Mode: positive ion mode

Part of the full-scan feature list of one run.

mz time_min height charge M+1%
771.210 5.18 1.2e3 1 41
433.110 5.21 7.8e2 - -
434.118 5.21 2.0e2 - -
353.083 5.23 7.3e2 1 20
393.188 5.23 1.3e2 - -
209.155 5.23 1.2e2 - -
859.191 5.26 8.6e2 1 46
1038.172 5.29 1.3e2 1 87
493.106 5.29 5.2e3 - -
985.262 5.29 4.2e3 1 47
494.123 5.29 3.0e3 - -
495.140 5.29 1.0e3 - -
331.079 5.29 2.0e2 1 23
496.132 5.29 1.9e2 - -
492.125 5.30 2.0e2 - -
757.195 5.30 1.4e2 - -
1007.240 5.30 1.2e2 - -
955.248 5.32 5.7e2 1 41
956.249 5.32 3.1e2 1 37
464.121 5.33 8.2e2 1 27
214.177 5.33 4.3e2 - -
845.211 5.34 1.9e2 1 44
659.197 5.47 1.5e2 1 37
831.229 5.51 8.1e2 1 44
493.131 5.52 8.4e2 1 26
331.077 5.52 1.0e2 - -
719.217 5.53 1.7e3 1 40
771.213 5.53 2.8e2 1 40
760.211 5.53 1.3e2 1 48
719.214 5.54 1.9e3 1 37
689.204 5.54 1.5e3 1 32
515.152 5.54 5.8e2 1 27
759.211 5.54 3.7e2 1 30
754.254 5.54 2.4e2 - -
801.221 5.57 4.8e2 - -
557.164 5.57 1.1e2 - -
468.238 5.63 1.5e2 - -
659.197 5.64 2.4e2 - -
719.218 5.65 2.4e2 1 42
801.223 5.67 6.5e2 1 41
803.242 5.67 1.4e2 - -
771.244 5.67 1.1e2 1 41
567.171 5.69 2.4e2 1 30
741.202 5.71 1.7e2 - -
689.204 5.72 1.8e3 1 32
690.207 5.72 6.3e2 1 31
773.252 5.73 1.2e2 1 52
579.135 5.73 2.0e2 - -
771.211 5.75 3.9e2 1 42
411.035 5.78 4.2e2 1 27
579.134 5.81 1.9e2 1 41
557.163 5.84 7.7e2 1 37
759.209 5.84 2.1e2 1 34
468.233 5.84 1.4e2 - -
699.189 6.05 6.0e2 1 42
659.196 6.07 1.3e2 1 33
629.131 6.13 1.0e2 - -
689.207 6.15 3.8e2 1 39
557.164 6.24 2.0e2 1 37
689.206 6.29 2.2e2 1 35
287.054 6.30 4.4e2 1 20
430.129 6.31 1.4e2 - -
399.198 6.32 2.9e2 - -
179.143 6.32 1.3e2 - -
669.179 6.35 1.7e2 1 36
761.228 6.40 4.2e3 1 39
824.293 6.40 1.4e2 1 53
557.160 6.41 1.7e3 1 35
801.220 6.41 9.3e2 1 41
796.263 6.41 7.5e2 1 37
1579.452 6.41 3.5e2 1 76
873.175 6.41 2.0e2 - -
824.301 6.41 1.5e2 1 51
1539.465 6.41 1.2e2 - -
419.098 6.47 1.6e2 1 24
158.962 6.53 1.0e2 - -
271.061 6.97 1.2e2 - -
599.305 7.00 1.1e2 - -
497.142 7.03 1.6e2 - -
331.068 7.08 2.0e3 - -
332.082 7.08 6.2e2 - -
714.064 7.08 2.6e2 1 49
333.090 7.08 1.2e2 1 25
528.154 7.10 3.2e2 - -
528.159 7.11 3.2e2 - -
549.142 7.11 1.1e2 - -
301.068 7.15 5.8e2 1 20
682.206 7.15 1.1e2 - -
710.366 7.16 1.9e3 - -
351.205 7.16 1.7e3 - -
711.371 7.16 1.4e3 1 37
352.217 7.16 5.3e2 1 17
276.203 7.16 4.7e2 - -
195.136 7.16 4.5e2 - -
679.438 7.16 4.3e2 1 38
505.349 7.16 3.0e2 1 42
294.214 7.16 2.9e2 1 17
715.373 7.16 2.8e2 1 39
603.422 7.16 2.0e2 - -
149.132 7.16 1.8e2 - -
